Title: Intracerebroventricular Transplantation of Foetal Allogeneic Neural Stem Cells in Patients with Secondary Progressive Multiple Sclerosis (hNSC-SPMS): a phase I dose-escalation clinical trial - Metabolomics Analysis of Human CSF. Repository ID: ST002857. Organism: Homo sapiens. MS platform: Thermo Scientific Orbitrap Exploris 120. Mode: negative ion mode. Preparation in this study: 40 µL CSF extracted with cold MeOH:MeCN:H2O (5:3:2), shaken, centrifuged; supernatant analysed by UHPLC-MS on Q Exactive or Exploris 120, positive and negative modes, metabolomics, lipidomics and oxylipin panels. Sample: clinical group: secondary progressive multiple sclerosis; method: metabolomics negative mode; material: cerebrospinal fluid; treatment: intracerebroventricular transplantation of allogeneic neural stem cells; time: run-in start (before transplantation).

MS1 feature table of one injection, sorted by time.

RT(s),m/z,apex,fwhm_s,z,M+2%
2,172.9942,1.3e5,1,-,-
8,94.9806,1.1e5,5,-,-
12,155.0018,1.0e5,26,-,-
12,68.0142,1.3e5,12,-,-
13,94.9806,1.1e5,26,-,-
13,124.0404,7.0e4,11,-,-
16,99.0064,1.3e5,3,-,-
16,116.9725,1.0e5,2,-,-
17,126.9051,9.3e4,2,-,-
18,91.0221,8.9e4,10,-,-
20,116.9725,1.1e5,5,-,-
20,114.9341,9.4e4,11,-,-
22,160.9769,1.6e5,8,-,-
24,87.0088,1.2e5,8,-,-
24,162.8935,8.8e4,19,-,-
24,99.0080,1.0e5,2,-,-
24,121.0295,6.9e4,12,-,-
24,124.0404,6.8e4,4,-,-
26,115.0401,1.0e5,17,-,-
27,121.0295,6.4e4,3,-,-
27,126.9051,1.0e5,19,-,-
28,115.0401,9.7e4,2,-,-
28,114.9341,9.2e4,5,-,-
28,99.0064,1.2e5,2,-,-
29,160.9769,1.5e5,10,-,-
30,116.9725,1.1e5,10,-,-
30,114.9341,9.6e4,5,-,-
30,157.1234,8.9e4,8,-,-
30,124.0404,6.6e4,7,-,-
32,68.0142,1.5e5,22,-,-
33,432.1260,9.9e4,4,-,-
33,87.0088,2.2e5,8,-,-
33,216.8538,1.9e5,1,-,-
33,439.5634,9.9e4,3,-,-
33,260.0776,3.9e5,6,1,-
33,215.5593,1.5e5,2,2,-
34,115.0401,1.1e5,9,-,-
34,115.0513,1.1e5,26,-,-
34,358.5369,6.7e4,4,-,-
34,272.9344,6.5e4,2,-,-
34,184.9548,1.2e6,2,1,3
34,290.9451,8.9e5,3,1,-
34,303.0834,3.0e5,5,1,-
34,140.9649,1.1e5,2,-,-
34,91.0221,1.0e5,9,-,-
34,258.9946,9.2e4,3,-,-
34,130.9985,6.2e4,1,-,-
34,85.0295,3.1e5,2,-,-
34,196.8853,2.3e5,2,-,-
34,256.9395,7.5e4,2,-,-
34,308.9638,7.3e4,1,-,-
34,100.9336,7.2e4,2,-,-
34,213.0016,3.6e5,3,1,-
34,314.9269,2.1e5,2,-,-
34,203.9474,1.9e5,3,-,-
34,120.0316,1.9e5,39,-,-
34,242.0670,1.6e5,3,-,-
34,185.9550,1.5e5,2,-,-
34,439.9634,1.4e5,2,-,-
34,482.1610,1.3e5,2,2,-
34,86.0248,9.8e4,6,-,-
34,461.1462,9.2e4,2,-,-
34,254.9493,9.2e4,3,-,-
34,88.9543,8.6e4,2,-,-
34,118.9447,8.1e4,2,-,-
34,291.9449,8.0e4,2,-,-
34,554.9072,7.7e4,2,-,-
34,361.9262,7.1e4,2,-,-
34,178.9507,6.9e4,2,-,-
34,364.8758,6.3e4,2,-,-
34,118.0159,6.3e4,3,-,-
35,307.9585,8.9e5,3,1,24
35,435.0450,5.2e5,4,1,-
35,328.9426,4.4e5,2,1,34
35,310.9534,4.1e5,2,-,-
35,293.9428,2.4e5,3,-,-
35,250.9324,2.3e5,3,-,-
35,158.9598,1.9e5,2,-,-
35,160.9391,1.5e5,3,-,-
35,476.9135,1.3e5,2,-,-
35,312.9533,1.1e5,2,-,-
35,348.8995,1.0e5,2,-,-
35,121.0295,1.0e5,9,-,-
35,316.9223,9.5e4,2,-,-
35,462.9438,8.7e4,2,-,-
35,521.6427,8.4e4,3,-,-
35,275.0078,8.2e4,3,-,-
35,174.9546,8.0e4,2,-,-
35,118.9421,7.6e4,2,-,-
35,362.8802,7.6e4,2,-,-
35,252.9320,6.8e4,2,-,-
35,162.9345,6.7e4,2,-,-
35,688.9084,6.6e4,2,-,-
35,86.9387,6.3e4,2,-,-
35,438.9664,1.2e6,2,1,40
35,247.9371,7.3e5,2,1,10
35,273.0103,3.9e5,3,-,-
35,274.9722,3.7e5,3,1,-
35,494.8862,2.9e5,2,1,92
35,326.9341,2.3e5,3,-,-
35,404.9287,1.5e5,2,-,-
35,630.9935,1.2e5,2,-,-
35,247.4380,1.1e5,2,-,-
35,248.4389,9.1e4,2,-,-
35,296.9379,9.0e4,2,-,-
35,124.0404,8.8e4,5,-,-
35,368.8841,8.6e4,3,-,-
35,258.9282,8.5e4,1,-,-
35,242.8913,7.6e4,2,-,-
35,390.9131,7.6e4,2,-,-
35,498.8779,7.4e4,2,-,-
35,158.9392,6.6e4,2,-,-
35,402.8218,6.4e4,2,-,-
35,344.9067,1.1e6,3,1,44
35,442.8744,2.7e5,2,-,-
35,116.9492,2.4e5,2,-,-
35,168.9993,2.2e5,3,-,-
35,460.9485,1.7e5,3,-,-
35,240.8958,1.6e5,3,-,-
35,206.9427,1.3e5,2,-,-
35,279.9372,1.2e5,3,-,-
35,257.9304,1.0e5,1,-,-
35,345.9046,9.6e4,3,1,-
35,244.9980,9.1e4,3,-,-
35,168.9111,9.0e4,2,-,-
35,160.9552,8.8e4,2,-,-
35,442.9593,8.7e4,2,-,-
35,304.9410,8.7e4,2,-,-
35,592.8535,8.1e4,2,-,-
35,400.8263,6.6e4,1,-,-
35,274.9342,6.3e4,2,-,-
35,98.9559,4.0e5,5,-,-
35,310.9691,3.6e5,3,-,-
35,536.9339,3.0e5,2,-,-
35,216.9094,2.3e5,5,-,-
35,406.9923,2.0e5,2,-,-
35,405.0287,2.0e5,3,-,-
35,366.8887,1.9e5,3,-,-
35,538.9291,1.2e5,2,1,-
35,444.8699,1.1e5,2,-,-
35,686.9128,9.8e4,2,-,-
35,130.9649,9.2e4,2,-,-
35,196.9232,8.6e4,2,-,-
35,425.0030,8.5e4,2,-,-
35,594.8489,8.2e4,2,-,-
35,518.9610,6.3e4,3,-,-
36,194.9275,8.3e5,3,-,-
36,420.9938,2.1e5,4,-,-
36,98.9644,9.8e4,4,-,-
36,464.8562,7.1e4,2,-,-
36,136.8917,9.9e5,3,-,-
36,135.8948,4.2e5,2,-,-
36,248.9784,3.0e5,2,-,-
36,180.9024,2.1e5,3,-,-
36,304.8981,1.6e5,2,-,-
36,192.9583,1.3e5,1,-,-
36,138.9707,1.0e6,4,-,-
36,178.9051,7.8e5,4,-,-
36,85.0294,7.0e5,2,-,-
36,254.9816,5.5e5,4,-,-
36,285.9111,1.7e5,3,-,-
36,137.8919,1.6e5,3,-,-
36,192.8488,8.1e4,1,-,-
36,134.0473,8.0e4,24,-,-
36,224.8333,8.0e4,1,-,-
37,264.9434,5.6e5,2,-,-
37,237.0074,5.6e5,5,-,-
37,188.8565,5.1e5,2,-,-
37,264.9055,3.9e5,3,-,-
37,481.6597,3.2e5,4,-,-
37,154.9987,2.8e5,2,-,-
37,293.0450,2.5e5,4,-,-
37,217.0161,1.7e5,3,-,-
37,450.7587,1.4e5,2,-,-
37,294.9934,1.2e5,5,-,-
37,97.9595,9.1e4,5,-,-
37,210.0286,4.9e5,4,-,-
37,133.0143,3.2e5,3,-,-
37,145.0143,2.9e5,3,-,-
37,88.9880,2.6e5,3,-,-
37,208.8574,2.5e5,3,-,-
37,189.0041,2.3e5,3,-,-
37,179.9030,2.0e5,4,-,-
37,266.9404,2.0e5,3,-,-
37,599.1943,1.8e5,3,-,-
37,132.9002,1.8e5,3,-,-
37,174.0409,1.5e5,3,-,-
37,500.0905,1.4e5,4,-,-
37,170.8838,1.1e5,3,-,-
37,250.9756,9.7e4,4,-,-
37,220.9535,8.3e4,2,-,-
37,271.0572,7.9e4,5,-,-
37,286.9088,7.1e5,3,-,-
37,154.9188,3.2e5,3,-,-
37,130.9986,3.0e5,3,-,-
37,132.9368,2.9e5,2,-,-
37,117.0194,2.7e5,3,-,-
37,180.9004,2.6e5,4,-,-
37,266.9017,2.5e5,3,-,-
37,128.0353,2.1e5,2,-,-
